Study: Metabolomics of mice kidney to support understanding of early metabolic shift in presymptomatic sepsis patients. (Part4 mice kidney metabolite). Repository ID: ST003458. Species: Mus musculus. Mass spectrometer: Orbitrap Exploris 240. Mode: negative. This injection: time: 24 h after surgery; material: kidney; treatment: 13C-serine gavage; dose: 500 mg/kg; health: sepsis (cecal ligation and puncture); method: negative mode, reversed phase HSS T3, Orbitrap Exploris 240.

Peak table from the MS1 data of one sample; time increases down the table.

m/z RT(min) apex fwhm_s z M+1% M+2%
568.299 7.14 5.0e5 3 1 34 -
564.286 7.14 2.8e5 3 1 28 -
443.288 7.14 2.6e5 3 - - -
546.341 7.14 2.4e5 3 - - -
843.902 7.14 2.2e5 3 2 93 -
556.335 7.14 1.6e5 3 - - -
513.305 7.15 2.8e5 3 - - -
549.283 7.15 2.5e5 3 - - -
627.298 7.15 2.0e5 3 - - -
576.301 7.15 1.5e5 3 - - -
559.311 7.15 1.4e5 3 - - -
486.207 7.17 5.9e5 3 1 28 -
498.330 7.17 3.6e5 3 1 24 -
875.467 7.17 2.2e5 5 1 58 23
435.209 7.17 1.8e5 3 - - -
408.191 7.17 1.6e5 3 - - -
908.456 7.17 1.5e5 3 1 56 -
798.332 7.17 1.2e5 3 - - -
431.197 7.17 1.1e5 3 - - -
356.255 7.18 6.6e5 7 - - -
644.297 7.18 5.2e5 3 1 36 -
520.278 7.18 4.2e5 3 1 25 -
725.420 7.18 2.2e5 3 1 37 -
698.434 7.18 2.1e5 3 - - -
470.249 7.18 1.8e5 7 1 19 -
360.239 7.18 1.5e5 3 - - -
832.927 7.18 1.4e5 2 - - -
328.188 7.18 1.1e5 2 - - -
216.124 7.18 1.1e5 2 - - -
270.135 7.18 1.0e5 3 - - -
287.150 7.18 9.9e4 3 - - -
239.093 7.19 5.2e5 3 1 14 -
185.082 7.19 4.5e5 3 1 10 -
141.092 7.19 3.7e5 3 - - -
388.245 7.19 3.3e5 3 - - -
490.217 7.19 3.2e5 3 - - -
342.240 7.19 3.1e5 3 1 21 -
231.124 7.19 2.9e5 3 - - -
412.201 7.19 1.4e5 3 - - -
157.087 7.19 1.3e5 3 - - -
676.333 7.19 9.4e4 4 - - -
441.309 7.20 3.7e5 3 - - -
721.357 7.20 3.4e5 3 1 43 12
789.344 7.20 2.3e5 3 1 49 -
711.328 7.20 2.1e5 3 1 32 29
527.270 7.20 1.6e5 3 - - -
738.347 7.20 1.6e5 3 - - -
449.254 7.20 1.2e5 3 - - -
415.235 7.20 1.2e5 3 - - -
241.108 7.20 1.0e5 3 - - -
734.336 7.20 9.6e4 3 - - -
524.232 7.21 2.2e5 3 1 25 33
529.250 7.21 1.9e5 4 - - -
488.255 7.21 1.8e5 3 1 30 -
413.277 7.21 1.7e5 5 1 20 -
602.248 7.21 1.6e5 3 - - -
451.233 7.21 1.5e5 4 - - -
551.252 7.21 1.4e5 3 - - -
459.283 7.21 1.3e5 7 1 26 -
534.261 7.21 1.3e5 3 - - -
186.114 7.22 6.7e5 3 1 10 -
243.124 7.22 6.0e5 3 1 13 -
188.120 7.22 2.4e5 3 - - -
463.219 7.22 2.1e5 3 - - -
531.206 7.22 2.0e5 3 - - -
415.256 7.22 1.9e5 4 1 26 -
173.082 7.22 1.8e5 3 - - -
461.261 7.22 1.5e5 3 - - -
386.230 7.22 1.4e5 5 - - -
335.110 7.22 1.0e5 3 - - -
406.198 7.23 6.4e5 3 1 22 -
774.420 7.23 2.2e5 3 1 41 -
255.160 7.23 2.0e5 3 - - -
958.009 7.23 1.3e5 3 2 131 -
635.339 7.23 1.1e5 5 1 28 -
677.338 7.23 1.1e5 3 - - -
631.330 7.23 1.1e5 3 - - -
211.098 7.24 3.2e5 4 1 11 -
587.323 7.24 2.2e5 3 - - -
597.326 7.24 2.1e5 3 1 26 -
183.005 7.24 1.3e5 3 - - -
167.108 7.24 9.2e4 4 - - -
360.239 7.25 7.3e5 3 1 22 -
935.489 7.25 4.0e5 3 1 58 -
249.032 7.25 2.5e5 3 - - -
619.310 7.25 2.1e5 3 - - -
761.384 7.25 1.9e5 3 - - -
609.281 7.25 1.6e5 3 - - -
390.159 7.25 1.6e5 3 - - -
925.459 7.25 1.5e5 3 1 65 44
573.304 7.25 1.2e5 3 - - -
751.355 7.25 1.0e5 3 - - -
447.261 7.25 9.4e4 3 - - -
375.166 7.26 6.1e5 3 1 25 -
390.240 7.26 5.5e5 4 1 22 -
484.153 7.26 4.5e5 3 1 19 -
67.936 7.26 2.5e5 2 - - -
725.407 7.26 1.4e5 3 - - -
687.376 7.26 1.2e5 3 - - -
674.410 7.26 1.1e5 2 - - -
309.963 7.28 3.2e5 3 1 17 -
471.283 7.28 2.6e5 3 1 22 -
299.935 7.28 9.9e4 3 - - -
125.097 7.29 4.3e5 3 - - -
241.039 7.29 4.0e5 3 - - -
209.079 7.29 2.9e5 3 - - -
270.020 7.29 2.6e5 3 - - -
803.916 7.29 2.1e5 3 2 115 -
287.023 7.29 1.7e5 3 - - -
217.108 7.29 1.7e5 3 - - -
332.020 7.29 1.4e5 3 - - -
169.087 7.29 1.2e5 3 - - -
225.025 7.29 1.0e5 3 - - -
277.067 7.29 9.9e4 3 - - -
503.309 7.30 3.1e5 3 - - -
186.114 7.30 2.9e5 3 - - -
457.303 7.30 2.1e5 3 - - -
571.297 7.30 2.0e5 3 1 27 -
493.280 7.30 1.7e5 3 - - -
224.027 7.30 1.4e5 3 - - -
504.283 7.30 1.2e5 3 - - -
844.384 7.30 1.1e5 3 1 42 -
339.956 7.30 1.0e5 3 - - -
568.335 7.30 9.7e4 3 - - -
510.330 7.31 1.2e5 4 1 28 -
686.392 7.32 3.2e5 3 1 32 -
424.224 7.32 9.5e4 3 - - -
696.395 7.32 9.2e4 3 1 50 -
503.251 7.33 5.9e5 3 1 29 -
487.314 7.33 3.4e5 3 1 26 -
441.308 7.33 2.5e5 3 - - -
555.302 7.33 2.2e5 3 1 27 -
477.286 7.33 1.8e5 3 1 22 28
747.405 7.33 1.4e5 3 1 40 -
525.272 7.33 1.2e5 3 - - -
402.261 7.34 6.8e5 3 1 20 -
356.255 7.34 6.5e5 3 1 19 -
717.394 7.34 3.8e5 3 1 46 -
392.232 7.34 2.1e5 3 1 17 36
470.249 7.34 1.2e5 3 - - -
885.510 7.34 1.1e5 3 - - -
199.098 7.35 5.3e5 5 1 12 -
155.108 7.35 3.4e5 3 - - -
734.410 7.35 2.7e5 3 1 41 -
145.087 7.35 9.2e4 3 - - -
861.466 7.35 9.1e4 3 - - -
214.145 7.36 3.1e5 3 - - -
834.441 7.36 2.4e5 3 1 49 -
332.183 7.36 1.3e5 3 - - -
599.341 7.36 1.1e5 3 - - -
824.412 7.36 1.1e5 3 - - -
241.145 7.37 2.4e5 5 - - -
542.302 7.37 1.9e5 3 - - -
570.351 7.37 1.7e5 3 - - -
656.295 7.37 1.5e5 3 - - -
225.008 7.37 1.4e5 4 - - -
605.298 7.37 1.3e5 2 - - -
578.279 7.37 1.2e5 3 - - -
588.307 7.37 1.1e5 3 - - -
298.214 7.39 6.1e5 3 1 16 -
412.207 7.39 6.0e5 3 - - -
361.209 7.39 4.2e5 3 - - -
236.096 7.39 3.8e5 3 - - -
334.190 7.39 3.7e5 3 1 16 -
253.192 7.39 3.4e5 3 - - -
886.510 7.39 1.3e5 5 - - -
225.025 7.40 1.1e5 5 - - -
89.024 7.41 5.2e5 181 - - -
73.490 7.41 4.0e5 2 - - -
69.605 7.41 3.6e5 2 - - -
82.159 7.41 3.2e5 2 - - -
76.493 7.41 2.8e5 3 - - -
241.039 7.41 2.8e5 3 - - -
74.716 7.41 2.5e5 3 - - -
771.359 7.41 2.3e5 3 1 49 -
76.047 7.41 1.6e5 3 - - -
737.412 7.41 1.6e5 3 - - -
203.087 7.41 1.6e5 3 - - -
715.460 7.41 1.6e5 3 - - -
224.028 7.41 1.2e5 3 - - -
74.603 7.41 1.1e5 3 - - -
82.271 7.41 1.1e5 3 - - -
609.399 7.41 1.0e5 3 - - -
708.352 7.41 1.0e5 3 - - -
789.418 7.41 9.3e4 3 - - -
241.073 7.41 9.2e4 3 - - -
729.440 7.41 9.2e4 3 - - -
287.198 7.42 4.0e5 3 1 14 -
185.082 7.42 1.6e5 4 - - -
69.492 7.42 1.0e5 3 - - -
309.101 7.43 5.8e5 3 - - -
415.197 7.43 1.4e5 3 - - -
668.385 7.44 1.2e5 3 - - -
284.036 7.45 1.3e5 2 - - -
223.095 7.45 1.2e5 3 - - -
300.026 7.46 5.2e5 4 - - -
301.023 7.46 3.1e5 4 1 19 -
431.030 7.46 2.8e5 3 1 29 14
415.954 7.46 2.3e5 3 1 29 -
856.497 7.46 2.2e5 3 1 51 -
